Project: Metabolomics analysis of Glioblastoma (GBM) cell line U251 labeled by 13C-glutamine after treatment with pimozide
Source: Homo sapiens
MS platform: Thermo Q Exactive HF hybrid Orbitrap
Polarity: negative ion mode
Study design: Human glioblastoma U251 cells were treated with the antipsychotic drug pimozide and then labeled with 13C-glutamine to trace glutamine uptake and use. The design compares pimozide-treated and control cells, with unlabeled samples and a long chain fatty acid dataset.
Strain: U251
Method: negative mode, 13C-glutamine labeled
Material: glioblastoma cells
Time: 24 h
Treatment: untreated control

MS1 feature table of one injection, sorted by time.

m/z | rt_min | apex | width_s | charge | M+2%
223.000 | 17.25 | 3.2e5 | 38 | - | -
279.007 | 17.27 | 8.7e5 | 10 | 1 | -
190.994 | 17.27 | 1.7e5 | 50 | - | -
259.001 | 17.29 | 2.5e5 | 11 | - | -
274.995 | 17.31 | 1.7e5 | 32 | 1 | -
248.997 | 17.32 | 2.6e5 | 20 | - | -
246.981 | 17.36 | 1.2e6 | 8 | 1 | -
373.011 | 17.37 | 3.7e5 | 44 | - | -
244.137 | 17.38 | 4.7e5 | 8 | - | -
321.017 | 17.42 | 1.6e5 | 30 | - | -
255.006 | 17.43 | 1.7e5 | 22 | - | -
358.994 | 17.44 | 2.9e5 | 36 | - | -
260.997 | 17.50 | 3.3e5 | 8 | 1 | -
238.995 | 17.50 | 5.0e5 | 14 | - | -
218.988 | 17.50 | 3.2e5 | 8 | 1 | 77
240.990 | 17.51 | 4.6e5 | 9 | - | -
310.996 | 17.52 | 3.8e5 | 8 | - | -
229.144 | 17.52 | 4.8e5 | 3 | 1 | -
391.001 | 17.52 | 3.2e5 | 35 | 1 | -
307.000 | 17.52 | 2.3e5 | 36 | - | -
130.993 | 17.53 | 2.2e5 | 7 | - | -
194.989 | 17.53 | 2.7e5 | 7 | - | -
330.174 | 17.56 | 2.3e5 | 7 | 1 | -
268.985 | 17.58 | 2.5e5 | 9 | - | -
311.014 | 17.59 | 1.6e5 | 18 | 1 | -
296.998 | 17.59 | 1.5e6 | 5 | 1 | -
202.994 | 17.60 | 1.6e5 | 8 | - | -
273.016 | 17.60 | 1.7e5 | 10 | - | -
235.097 | 17.68 | 2.1e5 | 3 | 1 | -
144.992 | 17.69 | 1.6e5 | 8 | - | -
281.003 | 17.70 | 2.3e5 | 6 | 1 | -
94.995 | 17.70 | 2.2e5 | 8 | - | -
278.987 | 17.70 | 4.9e5 | 11 | 1 | -
324.992 | 17.70 | 1.9e5 | 20 | 1 | -
269.139 | 17.71 | 2.5e5 | 3 | - | -
220.984 | 17.72 | 2.1e5 | 6 | 1 | -
262.993 | 17.72 | 2.1e5 | 10 | - | -
305.082 | 17.73 | 4.0e5 | 3 | 1 | -
303.007 | 17.73 | 2.1e5 | 21 | 1 | -
213.149 | 17.73 | 1.6e5 | 5 | 1 | -
405.017 | 17.74 | 2.3e5 | 45 | 1 | -
245.002 | 17.74 | 2.1e5 | 8 | - | -
289.069 | 17.75 | 1.9e5 | 3 | 1 | -
280.985 | 17.75 | 1.6e5 | 16 | - | -
227.129 | 17.77 | 1.7e5 | 3 | 1 | -
259.001 | 17.80 | 2.8e5 | 5 | - | -
287.012 | 17.81 | 2.5e5 | 37 | - | -
240.990 | 17.83 | 1.0e6 | 4 | 1 | -
326.988 | 17.83 | 2.0e5 | 6 | - | -
291.007 | 17.85 | 2.7e5 | 9 | 1 | -
343.020 | 17.85 | 1.6e5 | 18 | 1 | -
207.103 | 17.87 | 3.2e5 | 4 | 1 | -
329.004 | 17.88 | 3.1e5 | 20 | - | -
423.007 | 17.89 | 2.3e5 | 44 | - | -
339.008 | 17.91 | 2.8e5 | 30 | - | -
283.001 | 17.91 | 2.1e5 | 44 | - | -
282.982 | 17.92 | 5.2e5 | 4 | 1 | -
234.983 | 17.92 | 2.1e5 | 4 | - | -
256.985 | 17.93 | 1.5e6 | 4 | 1 | -
328.987 | 17.93 | 2.9e5 | 4 | 1 | -
243.160 | 17.97 | 6.1e5 | 3 | 1 | -
258.981 | 17.99 | 6.4e5 | 7 | 1 | -
272.997 | 17.99 | 2.2e5 | 34 | - | -
305.003 | 18.00 | 4.7e5 | 28 | 1 | -
136.863 | 18.00 | 2.4e5 | 149 | - | -
361.011 | 18.02 | 3.2e5 | 15 | - | -
326.988 | 18.03 | 1.6e5 | 6 | - | -
134.865 | 18.03 | 7.0e5 | 148 | - | -
318.982 | 18.06 | 2.7e5 | 7 | 1 | -
356.998 | 18.06 | 4.0e5 | 21 | 1 | -
320.998 | 18.06 | 3.7e5 | 12 | - | -
296.978 | 18.06 | 2.7e5 | 4 | - | -
284.997 | 18.06 | 1.7e5 | 88 | 1 | -
346.994 | 18.11 | 3.2e5 | 14 | 1 | -
300.991 | 18.11 | 2.4e5 | 58 | - | -
314.988 | 18.12 | 1.5e6 | 4 | 1 | -
353.004 | 18.13 | 1.6e5 | 23 | - | -
209.155 | 18.14 | 6.3e5 | 3 | 1 | -
321.132 | 18.14 | 3.1e5 | 3 | 1 | -
177.092 | 18.15 | 9.6e5 | 3 | 1 | -
274.976 | 18.17 | 9.0e5 | 4 | 1 | -
191.108 | 18.17 | 8.8e5 | 3 | 1 | -
257.139 | 18.18 | 2.0e5 | 6 | - | -
379.000 | 18.24 | 3.8e5 | 8 | - | -
132.868 | 18.27 | 6.7e5 | 155 | - | -
338.988 | 18.30 | 3.3e5 | 7 | - | -
337.010 | 18.34 | 1.8e5 | 27 | - | -
146.966 | 18.34 | 3.3e5 | 128 | - | -
325.009 | 18.38 | 2.6e5 | 24 | - | -
322.994 | 18.39 | 3.3e5 | 27 | 1 | -
293.175 | 18.41 | 3.0e5 | 3 | 1 | -
374.986 | 18.41 | 2.3e5 | 17 | - | -
298.994 | 18.42 | 1.7e5 | 7 | 1 | -
323.150 | 18.47 | 3.1e5 | 3 | 1 | -
370.993 | 18.47 | 1.6e5 | 28 | - | -
343.000 | 18.61 | 2.7e5 | 16 | - | -
355.000 | 18.66 | 2.4e5 | 26 | - | -
224.093 | 18.79 | 2.0e5 | 5 | - | -
239.129 | 18.80 | 1.4e6 | 3 | 1 | 2
195.139 | 18.80 | 2.1e5 | 3 | 1 | -
293.175 | 18.88 | 2.0e5 | 3 | - | -
360.989 | 18.91 | 1.6e5 | 11 | - | -
372.989 | 18.93 | 2.1e5 | 13 | 1 | -
210.077 | 18.95 | 2.8e5 | 5 | 1 | -
236.093 | 18.98 | 1.6e5 | 5 | 1 | -
253.083 | 19.13 | 3.9e5 | 5 | 1 | -
275.165 | 19.35 | 3.8e5 | 4 | 1 | -
239.067 | 19.72 | 1.7e5 | 4 | 1 | -
233.154 | 19.90 | 1.1e6 | 5 | 1 | 2
118.924 | 20.07 | 8.5e5 | 46 | - | -
452.922 | 20.25 | 2.9e5 | 88 | - | -
86.008 | 20.25 | 1.9e5 | 87 | - | -
520.909 | 20.25 | 1.7e5 | 73 | - | -
249.149 | 20.40 | 2.0e5 | 4 | - | -
387.156 | 20.73 | 3.8e5 | 5 | - | -
387.156 | 21.05 | 3.3e5 | 12 | 1 | 3
68.014 | 21.06 | 1.9e5 | 110 | - | -
228.994 | 21.07 | 4.9e5 | 155 | - | -
182.989 | 21.09 | 1.1e6 | 155 | - | -
99.926 | 21.52 | 9.3e5 | 73 | - | -
398.233 | 21.67 | 4.0e5 | 3 | 1 | -
86.008 | 21.77 | 2.1e5 | 90 | - | -
142.929 | 21.79 | 5.6e5 | 41 | - | -
99.926 | 21.80 | 1.4e6 | 23 | - | -
98.939 | 21.80 | 1.1e6 | 38 | - | -
102.932 | 21.80 | 6.1e5 | 38 | - | -
145.923 | 21.81 | 1.3e6 | 41 | - | -
117.919 | 21.81 | 2.8e5 | 42 | - | -
116.921 | 21.84 | 1.1e6 | 47 | - | -
377.272 | 21.89 | 4.1e5 | 5 | - | -
113.926 | 21.94 | 4.7e5 | 46 | - | -
312.836 | 21.94 | 4.4e5 | 19 | 1 | -
200.859 | 21.94 | 1.8e5 | 20 | - | -
212.911 | 21.94 | 2.1e5 | 31 | - | -
99.926 | 21.95 | 1.3e6 | 4 | - | -
99.926 | 21.98 | 1.2e6 | 1 | - | -
136.892 | 21.98 | 8.5e5 | 19 | - | -
355.158 | 21.98 | 6.0e5 | 3 | 1 | 8
135.895 | 21.98 | 2.9e5 | 17 | - | -
135.971 | 22.12 | 1.2e6 | 1 | - | -
141.924 | 22.12 | 8.2e5 | 23 | - | -
158.939 | 22.12 | 4.7e5 | 1 | - | -
119.947 | 22.12 | 4.6e5 | 1 | - | -
146.966 | 22.12 | 3.7e5 | 1 | - | -
100.961 | 22.12 | 3.1e5 | 1 | - | -
68.996 | 22.12 | 2.9e5 | 4 | - | -
323.908 | 22.12 | 1.7e5 | 1 | - | -
125.900 | 22.12 | 1.1e6 | 1 | - | -
296.890 | 22.12 | 9.6e5 | 1 | - | -
170.944 | 22.12 | 8.6e5 | 1 | - | -
92.928 | 22.12 | 8.4e5 | 1 | - | -
134.047 | 22.12 | 7.9e5 | 1 | - | -
329.844 | 22.12 | 7.8e5 | 1 | - | -
298.887 | 22.12 | 6.1e5 | 1 | - | -
94.925 | 22.12 | 5.9e5 | 1 | - | -
364.877 | 22.12 | 5.9e5 | 1 | - | -
432.864 | 22.12 | 5.1e5 | 1 | - | -
333.938 | 22.12 | 4.6e5 | 1 | - | -
234.761 | 22.12 | 4.4e5 | 1 | - | -
227.793 | 22.12 | 4.1e5 | 1 | - | -
500.851 | 22.12 | 4.1e5 | 1 | - | -
366.874 | 22.12 | 4.0e5 | 1 | - | -
228.902 | 22.12 | 3.7e5 | 1 | - | -
159.869 | 22.12 | 3.7e5 | 1 | - | -
580.865 | 22.12 | 3.6e5 | 1 | - | -
218.988 | 22.12 | 3.6e5 | 1 | - | -
568.840 | 22.12 | 3.6e5 | 1 | - | -
456.908 | 22.12 | 3.5e5 | 1 | - | -
320.934 | 22.12 | 3.4e5 | 1 | - | -
139.002 | 22.12 | 3.4e5 | 1 | - | -
388.921 | 22.12 | 3.3e5 | 1 | - | -
230.766 | 22.12 | 3.3e5 | 1 | - | -
434.861 | 22.12 | 3.1e5 | 1 | - | -
265.950 | 22.12 | 3.1e5 | 1 | - | -
401.925 | 22.12 | 2.8e5 | 1 | - | -
502.848 | 22.12 | 2.8e5 | 1 | - | -
250.994 | 22.12 | 2.7e5 | 1 | - | -
524.895 | 22.12 | 2.7e5 | 1 | - | -
714.844 | 22.12 | 2.6e5 | 1 | - | -
200.998 | 22.12 | 2.3e5 | 1 | - | -
127.897 | 22.12 | 2.3e5 | 1 | - | -
230.899 | 22.12 | 2.3e5 | 1 | - | -
469.912 | 22.12 | 2.2e5 | 1 | - | -
570.836 | 22.12 | 2.1e5 | 1 | - | -
592.884 | 22.12 | 2.0e5 | 1 | - | -
197.963 | 22.12 | 1.9e5 | 1 | - | -
503.881 | 22.12 | 1.7e5 | 1 | - | -
278.973 | 22.12 | 1.6e5 | 1 | - | -
268.985 | 22.12 | 1.6e5 | 1 | - | -
127.001 | 22.12 | 1.6e6 | 1 | - | -
510.880 | 22.12 | 1.5e6 | 1 | 1 | 32
98.907 | 22.12 | 1.5e6 | 1 | - | -
398.950 | 22.12 | 1.3e6 | 1 | 1 | -
466.937 | 22.12 | 1.2e6 | 1 | - | -
262.975 | 22.12 | 1.2e6 | 1 | 1 | -
164.928 | 22.12 | 1.2e6 | 1 | - | -
331.841 | 22.12 | 1.1e6 | 1 | - | -
138.860 | 22.12 | 1.1e6 | 1 | - | -
578.868 | 22.12 | 9.7e5 | 1 | - | -
656.885 | 22.12 | 8.5e5 | 1 | - | -
166.926 | 22.12 | 8.5e5 | 1 | - | -
534.924 | 22.12 | 8.3e5 | 1 | - | -
100.904 | 22.12 | 8.1e5 | 1 | - | -
367.906 | 22.12 | 6.5e5 | 1 | 1 | -
231.945 | 22.12 | 6.5e5 | 1 | - | -
333.839 | 22.12 | 6.2e5 | 1 | - | -
232.763 | 22.12 | 5.7e5 | 1 | - | -
435.893 | 22.12 | 5.5e5 | 1 | - | -
602.911 | 22.12 | 5.3e5 | 1 | - | -
646.856 | 22.12 | 5.3e5 | 1 | - | -
475.885 | 22.12 | 4.8e5 | 1 | 1 | -
233.943 | 22.12 | 4.2e5 | 1 | - | -
724.873 | 22.12 | 4.0e5 | 1 | - | -
112.006 | 22.12 | 3.8e5 | 1 | - | -
172.941 | 22.12 | 2.8e5 | 1 | - | -
113.981 | 22.12 | 2.3e5 | 1 | - | -
400.909 | 22.12 | 2.2e5 | 1 | - | -
144.894 | 22.12 | 2.2e5 | 1 | - | -
543.873 | 22.12 | 2.2e5 | 1 | - | -
670.900 | 22.12 | 1.9e5 | 1 | - | -
108.935 | 22.12 | 1.9e5 | 1 | - | -
152.992 | 22.12 | 1.8e5 | 1 | - | -
468.898 | 22.12 | 1.7e5 | 1 | - | -
299.919 | 22.13 | 1.5e6 | 1 | 1 | 7
339.911 | 22.13 | 7.4e5 | 1 | 1 | -
194.989 | 22.13 | 5.1e5 | 1 | - | -
600.853 | 22.13 | 4.8e5 | 1 | - | -
332.921 | 22.13 | 2.2e5 | 1 | - | -
109.986 | 22.13 | 2.0e5 | 1 | - | -
456.845 | 22.13 | 1.9e5 | 1 | - | -
602.849 | 22.13 | 1.8e5 | 1 | - | -
668.840 | 22.13 | 1.8e5 | 1 | - | -
464.878 | 22.13 | 1.5e6 | 1 | 1 | 38
410.906 | 22.13 | 1.0e6 | 1 | - | -
532.865 | 22.13 | 9.1e5 | 1 | - | -
386.862 | 22.13 | 8.7e5 | 1 | - | -
388.858 | 22.13 | 5.7e5 | 1 | 1 | 21
478.893 | 22.13 | 5.1e5 | 1 | - | -
412.901 | 22.13 | 4.5e5 | 1 | - | -
534.861 | 22.13 | 3.7e5 | 1 | - | -
400.881 | 22.13 | 3.6e5 | 1 | - | -
546.879 | 22.13 | 3.4e5 | 1 | - | -
454.849 | 22.13 | 3.3e5 | 1 | - | -
344.914 | 22.13 | 2.9e5 | 1 | - | -
325.905 | 22.13 | 2.7e5 | 1 | - | -
128.960 | 22.13 | 2.6e5 | 1 | - | -
332.895 | 22.13 | 2.5e5 | 1 | - | -
393.894 | 22.13 | 2.3e5 | 1 | - | -
394.891 | 22.13 | 2.3e5 | 1 | - | -
522.837 | 22.13 | 2.0e5 | 1 | - | -
614.868 | 22.13 | 1.8e5 | 1 | - | -
480.889 | 22.13 | 1.7e5 | 1 | - | -
342.919 | 22.13 | 7.4e5 | 1 | - | -
318.874 | 22.13 | 6.4e5 | 1 | - | -
274.931 | 22.13 | 6.2e5 | 1 | - | -
320.871 | 22.13 | 4.3e5 | 1 | - | -
257.918 | 22.13 | 3.5e5 | 1 | - | -
544.821 | 22.13 | 3.3e5 | 1 | - | -
546.816 | 22.13 | 2.4e5 | 1 | - | -
326.903 | 22.13 | 2.1e5 | 1 | - | -
173.926 | 22.13 | 1.6e6 | 1 | - | -
99.926 | 22.13 | 1.2e6 | 1 | - | -
206.944 | 22.13 | 9.0e5 | 1 | - | -
102.933 | 22.13 | 8.4e5 | 1 | - | -
148.939 | 22.13 | 7.8e5 | 1 | - | -
187.942 | 22.13 | 6.0e5 | 4 | - | -
129.936 | 22.13 | 5.8e5 | 1 | - | -
408.847 | 22.13 | 5.1e5 | 1 | - | -
476.834 | 22.13 | 4.6e5 | 1 | - | -
362.875 | 22.13 | 4.1e5 | 1 | 1 | -
410.842 | 22.13 | 3.9e5 | 1 | - | -
478.830 | 22.13 | 3.2e5 | 1 | - | -
150.934 | 22.13 | 3.2e5 | 1 | - | -
104.929 | 22.13 | 3.2e5 | 1 | - | -
276.927 | 22.13 | 2.6e5 | 1 | - | -
245.947 | 22.13 | 2.1e5 | 4 | - | -
490.849 | 22.13 | 2.1e5 | 1 | - | -
162.934 | 22.13 | 2.0e5 | 1 | - | -
115.928 | 22.13 | 1.9e5 | 1 | - | -
158.978 | 22.13 | 1.9e5 | 1 | - | -
422.862 | 22.13 | 1.9e5 | 1 | - | -
174.926 | 22.13 | 1.9e5 | 1 | - | -
424.858 | 22.13 | 1.8e5 | 1 | - | -
220.988 | 22.13 | 1.8e5 | 1 | - | -
191.924 | 22.13 | 1.7e5 | 1 | - | -
419.854 | 22.13 | 1.6e5 | 1 | - | -
340.859 | 22.14 | 1.4e6 | 1 | 1 | 72
189.931 | 22.14 | 9.9e5 | 2 | - | -
143.924 | 22.14 | 9.1e5 | 1 | - | -
174.956 | 22.14 | 6.6e5 | 2 | - | -
90.933 | 22.14 | 6.0e5 | 1 | - | -
119.907 | 22.14 | 5.3e5 | 1 | - | -
160.939 | 22.14 | 4.7e5 | 1 | - | -
250.887 | 22.14 | 4.0e5 | 1 | - | -
332.826 | 22.14 | 3.9e5 | 1 | 1 | 48
330.830 | 22.14 | 3.8e5 | 1 | - | -
344.850 | 22.14 | 3.4e5 | 1 | - | -
354.875 | 22.14 | 3.3e5 | 1 | - | -
208.940 | 22.14 | 3.2e5 | 1 | - | -
145.918 | 22.14 | 3.1e5 | 1 | - | -
252.883 | 22.14 | 2.8e5 | 1 | - | -
145.942 | 22.14 | 2.7e5 | 2 | - | -
356.870 | 22.14 | 2.7e5 | 1 | - | -
196.922 | 22.14 | 2.6e5 | 1 | - | -
165.894 | 22.14 | 2.4e5 | 1 | - | -
337.861 | 22.14 | 2.2e5 | 1 | - | -
323.872 | 22.14 | 2.2e5 | 1 | - | -
118.924 | 22.14 | 2.1e5 | 1 | - | -
89.926 | 22.14 | 2.1e5 | 1 | - | -
179.903 | 22.14 | 2.0e5 | 2 | - | -
229.937 | 22.14 | 1.9e5 | 3 | - | -
186.932 | 22.14 | 1.9e5 | 2 | - | -
351.867 | 22.14 | 1.7e5 | 1 | - | -
136.895 | 22.14 | 1.3e6 | 3 | 1 | 63
225.897 | 22.14 | 8.9e5 | 1 | 1 | 32
163.897 | 22.14 | 6.8e5 | 1 | - | -
182.900 | 22.14 | 5.9e5 | 2 | - | -
230.956 | 22.14 | 4.6e5 | 1 | - | -
184.896 | 22.14 | 3.9e5 | 2 | - | -
126.881 | 22.14 | 3.8e5 | 3 | 1 | -
256.955 | 22.14 | 3.6e5 | 1 | - | -
140.887 | 22.14 | 2.4e5 | 3 | - | -
338.859 | 22.14 | 1.8e5 | 4 | - | -
121.905 | 22.14 | 1.8e5 | 1 | - | -
108.899 | 22.14 | 1.7e5 | 2 | - | -
204.956 | 22.14 | 1.6e5 | 1 | - | -
170.833 | 22.14 | 3.3e5 | 1 | - | -
172.868 | 22.14 | 2.7e5 | 3 | - | -
172.831 | 22.14 | 2.3e5 | 1 | - | -
168.837 | 22.14 | 2.2e5 | 1 | - | -
128.975 | 22.14 | 2.1e5 | 1 | - | -
153.869 | 22.14 | 2.1e5 | 2 | - | -
128.882 | 22.15 | 2.1e5 | 2 | - | -
130.878 | 22.15 | 2.0e5 | 3 | - | -
169.834 | 22.15 | 1.2e6 | 2 | - | -
167.837 | 22.15 | 8.2e5 | 2 | - | -
171.831 | 22.15 | 6.0e5 | 2 | - | -
174.867 | 22.15 | 1.6e5 | 2 | - | -
86.008 | 22.16 | 2.5e5 | 21 | - | -
258.818 | 22.16 | 2.0e5 | 3 | - | -
259.815 | 22.16 | 1.1e6 | 3 | - | -
166.834 | 22.16 | 2.8e5 | 2 | - | -
163.840 | 22.16 | 1.8e5 | 2 | - | -
253.827 | 22.16 | 1.7e5 | 3 | - | -
158.847 | 22.16 | 3.5e5 | 2 | - | -
221.903 | 22.16 | 3.1e5 | 4 | 1 | 47
68.014 | 22.16 | 2.5e5 | 70 | - | -
256.822 | 22.16 | 1.8e5 | 3 | - | -
161.842 | 22.16 | 1.7e5 | 2 | - | -
261.812 | 22.17 | 1.9e5 | 3 | - | -
346.055 | 22.17 | 2.0e5 | 6 | - | -
203.844 | 22.18 | 6.5e5 | 7 | - | -
161.850 | 22.18 | 6.2e5 | 7 | - | -
163.847 | 22.18 | 6.0e5 | 7 | - | -
196.811 | 22.18 | 4.7e5 | 6 | - | -
211.830 | 22.18 | 3.6e5 | 7 | - | -
165.844 | 22.18 | 2.0e5 | 7 | - | -
193.815 | 22.19 | 1.2e6 | 6 | - | -
203.799 | 22.19 | 2.1e5 | 6 | - | -
198.808 | 22.19 | 5.9e5 | 6 | - | -
155.866 | 22.19 | 3.9e5 | 3 | - | -
153.868 | 22.20 | 6.0e5 | 3 | - | -
163.897 | 22.20 | 5.4e5 | 3 | - | -
119.907 | 22.20 | 4.6e5 | 3 | - | -
98.939 | 22.20 | 2.7e5 | 3 | - | -
121.905 | 22.20 | 1.6e5 | 3 | - | -
134.895 | 22.20 | 7.0e5 | 3 | - | -
101.934 | 22.20 | 6.0e5 | 3 | 1 | -
165.894 | 22.20 | 1.9e5 | 3 | - | -
145.924 | 22.20 | 3.9e5 | 3 | - | -
101.941 | 22.20 | 2.8e5 | 3 | - | -
142.929 | 22.20 | 1.9e5 | 3 | - | -
173.926 | 22.21 | 3.9e5 | 3 | - | -
137.898 | 22.21 | 2.1e5 | 3 | - | -
189.921 | 22.21 | 2.1e5 | 3 | - | -
119.924 | 22.21 | 1.9e5 | 3 | - | -
118.924 | 22.22 | 1.4e6 | 3 | - | -
117.929 | 22.22 | 1.0e6 | 5 | - | -
114.934 | 22.22 | 4.4e5 | 5 | - | -
89.024 | 22.22 | 2.5e5 | 6 | - | -
222.830 | 22.24 | 3.6e5 | 4 | - | -
177.845 | 22.24 | 3.4e5 | 8 | - | -
129.867 | 22.24 | 2.7e5 | 7 | - | -
181.838 | 22.24 | 1.6e6 | 8 | - | -
224.827 | 22.24 | 3.3e5 | 4 | - | -
213.873 | 22.24 | 2.2e5 | 9 | - | -
123.878 | 22.24 | 1.8e5 | 8 | - | -
183.834 | 22.25 | 5.0e5 | 8 | - | -
100.961 | 22.25 | 2.3e5 | 5 | - | -
187.873 | 22.26 | 3.9e5 | 5 | - | -
189.869 | 22.26 | 9.7e5 | 6 | - | -
219.845 | 22.26 | 4.1e5 | 6 | - | -
265.850 | 22.26 | 5.4e5 | 5 | 1 | 78
191.866 | 22.26 | 5.0e5 | 6 | - | -
221.842 | 22.26 | 3.1e5 | 6 | - | -
68.996 | 22.28 | 2.4e5 | 7 | - | -
197.902 | 22.28 | 2.3e5 | 57 | - | -
158.847 | 22.28 | 2.2e5 | 6 | - | -
191.855 | 22.28 | 1.8e5 | 6 | - | -
189.858 | 22.29 | 1.0e6 | 6 | - | -
